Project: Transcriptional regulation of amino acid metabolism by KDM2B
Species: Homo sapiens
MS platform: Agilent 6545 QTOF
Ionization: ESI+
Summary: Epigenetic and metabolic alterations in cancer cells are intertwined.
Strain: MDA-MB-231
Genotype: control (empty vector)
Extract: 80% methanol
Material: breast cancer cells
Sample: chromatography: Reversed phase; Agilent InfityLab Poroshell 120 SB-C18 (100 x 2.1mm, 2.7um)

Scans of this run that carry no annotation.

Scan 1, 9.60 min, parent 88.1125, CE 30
70.066 (100), 72.999 (11)

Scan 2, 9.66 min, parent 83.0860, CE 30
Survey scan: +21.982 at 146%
55.055 (100), 56.050 (10), 71.989 (4)

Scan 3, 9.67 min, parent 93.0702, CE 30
53.040 (51), 54.895 (9), 61.029 (56), 72.039 (9), 76.890 (10), 91.055 (100), 93.071 (81)

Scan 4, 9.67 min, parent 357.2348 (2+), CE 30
57.071 (30), 59.032 (6), 61.011 (6), 71.086 (29), 73.029 (5), 75.027 (20), 77.006 (7), 80.055 (17), 85.102 (22), 86.097 (5), 87.045 (7), 89.060 (100), 91.058 (4), 93.038 (13), 95.017 (4), 97.102 (5), 99.117 (4), 102.068 (17), 117.074 (22), 124.081 (14), 131.090 (5), 133.087 (68), 135.083 (7), 146.094 (5), 155.099 (9), 177.113 (20), 199.181 (4), 263.021 (7)

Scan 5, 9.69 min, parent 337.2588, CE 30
292.201 (100), 293.203 (10)

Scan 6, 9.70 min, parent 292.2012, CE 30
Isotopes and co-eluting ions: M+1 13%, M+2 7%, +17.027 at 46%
57.071 (2), 125.072 (1), 126.055 (1), 149.023 (1), 208.146 (1), 209.129 (12), 210.131 (1), 218.129 (5), 274.191 (3), 292.201 (100)

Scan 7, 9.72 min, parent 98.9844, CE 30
55.055 (1), 58.029 (1), 70.066 (1), 71.050 (1), 81.071 (1), 83.086 (1), 98.985 (100)

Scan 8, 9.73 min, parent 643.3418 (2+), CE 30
94.717 (4), 127.087 (5), 129.103 (16), 130.065 (9), 155.082 (6), 159.093 (6), 169.133 (100), 170.137 (5), 183.150 (13), 197.128 (27), 211.146 (8), 216.136 (16), 312.155 (33), 316.185 (7), 340.461 (5), 342.887 (5), 397.246 (6), 630.325 (10), 672.990 (5), 717.343 (6), 788.111 (6), 956.509 (6), 1089.542 (13), 1119.445 (6), 1122.898 (6)

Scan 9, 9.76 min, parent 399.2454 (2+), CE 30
57.071 (7), 58.066 (5), 69.034 (24), 70.756 (7), 71.086 (7), 73.030 (6), 85.102 (6), 87.044 (25), 89.061 (100), 99.044 (15), 111.044 (16), 113.060 (9), 117.074 (11), 129.055 (7), 131.070 (9), 133.087 (58), 144.079 (9), 155.071 (9), 166.091 (4), 177.111 (11), 199.096 (4), 248.902 (5), 261.026 (5), 273.259 (6), 305.161 (4), 329.326 (6), 355.065 (10)

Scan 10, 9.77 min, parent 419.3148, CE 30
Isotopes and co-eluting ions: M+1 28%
57.071 (47), 71.086 (100), 85.102 (53), 149.023 (83), 167.035 (5)

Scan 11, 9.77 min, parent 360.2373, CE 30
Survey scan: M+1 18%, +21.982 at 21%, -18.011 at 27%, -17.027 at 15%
58.066 (38), 59.050 (45), 74.097 (44), 77.112 (40), 88.076 (68), 89.959 (41), 97.065 (47), 101.060 (54), 113.060 (79), 115.075 (64), 139.076 (67), 169.085 (62), 243.159 (100), 360.242 (54)

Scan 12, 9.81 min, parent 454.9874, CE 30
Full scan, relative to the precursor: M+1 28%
317.023 (9), 331.004 (4), 345.022 (100), 346.021 (11), 359.040 (5), 363.034 (31), 408.989 (4), 426.994 (56), 428.002 (7), 441.012 (4), 445.001 (4)

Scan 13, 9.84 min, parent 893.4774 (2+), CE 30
185.165 (45), 213.159 (25), 216.100 (22), 219.136 (20), 270.107 (56), 327.203 (19), 389.184 (63), 417.181 (45), 502.264 (26), 530.268 (16), 635.307 (26), 723.373 (20), 939.512 (17), 1052.573 (19), 1123.647 (100), 1124.648 (59), 1125.684 (19), 1145.610 (57), 1146.603 (38), 1151.669 (66), 1152.667 (38), 1363.727 (23), 1420.756 (36), 1421.772 (31), 1539.848 (28), 1540.820 (24), 1567.814 (24), 1568.799 (16)

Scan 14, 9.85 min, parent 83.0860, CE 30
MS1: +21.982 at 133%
55.055 (100), 56.050 (6)

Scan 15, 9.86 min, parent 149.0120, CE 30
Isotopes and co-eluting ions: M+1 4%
54.909 (16), 63.982 (14), 84.960 (100), 91.055 (19), 92.931 (20), 102.969 (19), 111.024 (29), 121.029 (30), 131.085 (17), 139.018 (15)

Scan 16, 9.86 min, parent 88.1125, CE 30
70.066 (100), 72.999 (8)

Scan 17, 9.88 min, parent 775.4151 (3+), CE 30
225.124 (100), 242.188 (28), 243.134 (41), 356.223 (20), 859.427 (60), 860.431 (39), 864.443 (75), 864.925 (47), 920.973 (94), 921.476 (66), 921.980 (58), 985.020 (69), 985.519 (64), 986.018 (49), 987.076 (23), 1026.079 (38), 1041.558 (65), 1042.068 (60), 1042.547 (31), 1094.883 (25), 1936.472 (22), 1949.142 (22)

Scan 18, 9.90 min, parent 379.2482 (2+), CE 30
57.071 (5), 71.086 (5), 73.030 (6), 80.055 (13), 87.044 (5), 89.061 (100), 102.068 (18), 124.081 (16), 131.071 (6), 133.087 (73), 146.094 (7), 155.098 (10), 177.113 (20), 221.139 (4), 345.156 (6)

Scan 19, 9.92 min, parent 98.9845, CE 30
55.055 (1), 56.051 (1), 70.066 (1), 71.050 (1), 80.974 (1), 83.086 (1), 98.985 (100)

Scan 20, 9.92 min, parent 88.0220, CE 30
69.071 (5), 70.066 (100), 72.999 (7)

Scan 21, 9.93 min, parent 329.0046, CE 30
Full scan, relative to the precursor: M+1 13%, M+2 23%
75.027 (7), 91.058 (4), 93.037 (8), 98.985 (100), 174.993 (7), 176.988 (5), 264.871 (5)

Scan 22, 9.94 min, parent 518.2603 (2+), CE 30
72.132 (7), 84.081 (7), 86.097 (6), 129.102 (82), 130.065 (29), 132.082 (21), 136.076 (34), 159.091 (98), 170.061 (62), 171.065 (7), 202.087 (9), 214.098 (5), 226.154 (100), 243.170 (5), 244.166 (7), 251.106 (6), 260.195 (26), 285.090 (21), 357.251 (83), 358.253 (13), 382.103 (11), 394.125 (14), 400.115 (19), 417.142 (13), 535.177 (15), 563.179 (12), 849.431 (6), 982.971 (5)

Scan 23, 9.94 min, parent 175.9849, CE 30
72.938 (11), 74.939 (4), 84.961 (8), 88.022 (100), 98.960 (6), 113.964 (12), 114.957 (39), 115.964 (23), 116.973 (17), 117.980 (30), 130.033 (92), 131.036 (6), 132.967 (14), 133.975 (4), 142.962 (6), 143.959 (8), 161.971 (9)

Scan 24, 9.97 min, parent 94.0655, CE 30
53.039 (5), 61.029 (3), 67.055 (4), 69.883 (7), 91.055 (5), 94.066 (100)

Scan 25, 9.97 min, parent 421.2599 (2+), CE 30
69.034 (18), 71.086 (57), 71.654 (9), 72.090 (14), 83.050 (9), 85.102 (33), 86.105 (13), 87.044 (25), 89.061 (100), 97.065 (8), 99.044 (19), 109.101 (6), 111.044 (15), 115.075 (6), 122.065 (6), 125.061 (6), 133.086 (69), 144.077 (6), 149.024 (42), 150.027 (21), 155.071 (10), 169.087 (6), 177.113 (16), 179.843 (6), 239.149 (6), 690.668 (5), 743.148 (5), 790.804 (6)

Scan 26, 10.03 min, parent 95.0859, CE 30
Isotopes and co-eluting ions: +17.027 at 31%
53.039 (6), 55.055 (12), 65.040 (8), 67.055 (64), 93.071 (11), 95.086 (100)

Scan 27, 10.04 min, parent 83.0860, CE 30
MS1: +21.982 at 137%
55.055 (100), 56.051 (8)

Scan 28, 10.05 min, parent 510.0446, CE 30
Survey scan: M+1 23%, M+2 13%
192.011 (18), 217.043 (19), 222.981 (41), 240.991 (70), 243.022 (10), 245.037 (8), 247.017 (6), 254.971 (23), 263.049 (4), 271.019 (9), 282.947 (6), 284.061 (7), 285.067 (21), 289.029 (100), 290.029 (6), 300.958 (25), 307.036 (27), 317.040 (4), 363.047 (12)

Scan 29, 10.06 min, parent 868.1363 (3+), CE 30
186.123 (27), 195.076 (17), 200.104 (20), 213.089 (29), 214.154 (17), 230.115 (100), 242.149 (33), 243.134 (21), 260.160 (17), 287.170 (19), 313.189 (27), 336.205 (22), 341.147 (67), 358.168 (76), 455.216 (20), 472.241 (79), 473.242 (24), 670.365 (18), 769.416 (27), 770.430 (16), 906.480 (24), 907.497 (17), 1005.563 (42), 1006.566 (18), 1104.637 (57), 1105.608 (35), 1575.845 (34), 1576.854 (36)

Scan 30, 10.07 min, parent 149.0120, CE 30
56.944 (14), 64.908 (13), 84.960 (100), 93.014 (12), 106.993 (19), 111.023 (31), 121.030 (14)

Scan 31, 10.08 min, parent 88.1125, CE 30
70.066 (100), 72.999 (7)

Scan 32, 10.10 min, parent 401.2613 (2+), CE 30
71.802 (6), 73.029 (6), 80.055 (15), 87.045 (7), 88.076 (4), 89.061 (100), 102.068 (21), 124.081 (16), 131.071 (5), 133.087 (75), 134.090 (5), 146.094 (8), 155.099 (11), 177.113 (22), 299.277 (5)

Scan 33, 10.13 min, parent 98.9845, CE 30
55.055 (1), 71.050 (1), 81.071 (1), 83.086 (1), 98.985 (100)

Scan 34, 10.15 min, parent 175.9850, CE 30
72.938 (12), 73.938 (5), 74.939 (5), 84.961 (9), 88.022 (100), 90.948 (4), 98.960 (7), 113.964 (12), 114.957 (42), 115.964 (23), 116.972 (18), 117.980 (32), 130.033 (86), 131.036 (6), 132.967 (17), 133.975 (5), 142.962 (6), 143.959 (6), 149.023 (4), 161.971 (13)

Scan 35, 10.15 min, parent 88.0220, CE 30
56.050 (5), 69.071 (5), 70.066 (100), 72.999 (8)

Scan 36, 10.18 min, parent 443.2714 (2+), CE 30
69.034 (18), 73.030 (6), 81.241 (6), 82.714 (5), 87.045 (26), 88.076 (8), 89.060 (100), 99.044 (9), 105.781 (6), 111.044 (13), 113.061 (7), 116.871 (5), 127.944 (5), 131.071 (6), 133.086 (65), 144.079 (12), 155.071 (10), 166.091 (7), 173.081 (6), 175.096 (5), 177.113 (14), 224.505 (6), 317.292 (6), 357.354 (6), 371.335 (8), 478.176 (6)

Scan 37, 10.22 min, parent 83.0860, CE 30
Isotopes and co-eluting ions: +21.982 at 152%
55.055 (100), 56.050 (6)

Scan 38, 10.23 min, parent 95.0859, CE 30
55.055 (17), 64.005 (7), 67.055 (72), 71.023 (15), 93.071 (14), 95.086 (100)

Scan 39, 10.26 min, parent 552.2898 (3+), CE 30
120.081 (100), 129.103 (23), 221.139 (7), 233.164 (37), 235.111 (7), 237.135 (22), 251.151 (14), 267.238 (6), 269.163 (51), 347.221 (7), 348.662 (6), 365.228 (10), 447.020 (6), 506.316 (7), 513.281 (7), 530.152 (7), 584.277 (9), 800.338 (7), 931.425 (9), 1126.547 (8), 1225.019 (7)

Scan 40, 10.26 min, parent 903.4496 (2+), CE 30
129.103 (100), 171.113 (7), 197.165 (7), 240.135 (5), 242.152 (11), 311.174 (7), 327.238 (6), 329.184 (6), 337.224 (22), 355.235 (18), 950.450 (6), 1180.559 (6), 1233.562 (6), 1260.585 (4), 1277.609 (54), 1278.600 (26), 1279.602 (6), 1346.639 (4), 1364.630 (28), 1365.630 (15), 1433.697 (5), 1451.681 (63), 1452.675 (37), 1453.673 (10), 1564.752 (17), 1565.748 (14)

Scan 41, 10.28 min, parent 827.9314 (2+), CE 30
120.081 (26), 129.103 (91), 156.076 (13), 209.140 (13), 220.107 (9), 233.164 (33), 237.135 (40), 251.151 (24), 261.162 (8), 269.163 (100), 270.162 (11), 368.233 (10), 384.209 (10), 488.322 (25), 573.250 (8), 597.393 (9), 625.623 (9), 627.870 (10), 744.591 (11), 772.341 (12), 800.317 (17), 899.384 (28), 931.425 (21), 1030.489 (12), 1036.476 (11), 1167.548 (26), 1287.628 (12), 1387.674 (12)

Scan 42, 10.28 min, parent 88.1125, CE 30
70.066 (100), 72.999 (8)

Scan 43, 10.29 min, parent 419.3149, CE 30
57.071 (49), 71.086 (100), 85.102 (53), 149.023 (88), 150.027 (5), 167.033 (6)

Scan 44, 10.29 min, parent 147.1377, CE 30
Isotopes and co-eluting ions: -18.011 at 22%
73.065 (100), 82.657 (61), 88.022 (66), 109.216 (72)

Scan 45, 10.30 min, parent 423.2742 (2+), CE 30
73.029 (4), 80.055 (13), 87.045 (10), 89.061 (100), 102.068 (17), 124.081 (14), 133.087 (75), 146.094 (10), 155.099 (11), 168.105 (4), 177.113 (20)

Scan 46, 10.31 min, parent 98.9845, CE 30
57.046 (1), 71.050 (1), 83.086 (1), 98.985 (100)

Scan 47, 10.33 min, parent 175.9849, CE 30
59.050 (8), 72.938 (11), 73.938 (5), 74.939 (5), 84.961 (12), 88.022 (100), 90.948 (5), 98.960 (6), 100.959 (4), 113.964 (12), 114.957 (42), 115.964 (24), 116.972 (17), 117.980 (32), 130.033 (84), 131.036 (5), 132.967 (17), 133.975 (5), 134.097 (4), 142.962 (6), 143.959 (8), 161.969 (10)

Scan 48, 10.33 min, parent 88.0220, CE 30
69.071 (6), 70.066 (100), 72.999 (8)

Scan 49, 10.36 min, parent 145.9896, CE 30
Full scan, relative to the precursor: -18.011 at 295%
86.953 (81), 90.949 (69), 100.112 (80), 102.081 (80), 104.138 (58), 113.964 (91), 118.967 (100)

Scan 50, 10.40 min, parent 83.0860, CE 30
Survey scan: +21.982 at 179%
55.055 (100), 56.050 (8)

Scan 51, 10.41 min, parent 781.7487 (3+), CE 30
203.140 (53), 265.117 (43), 293.113 (87), 313.152 (39), 548.295 (28), 589.835 (19), 710.396 (50), 710.899 (25), 745.922 (44), 746.405 (33), 746.908 (25), 831.453 (21), 859.450 (48), 859.953 (36), 860.479 (22), 868.453 (100), 868.962 (81), 869.479 (47), 911.007 (29), 924.988 (28), 925.495 (21), 926.003 (23), 930.536 (21), 1150.668 (28), 1151.669 (32), 1178.676 (99), 1179.681 (63), 1180.674 (23)
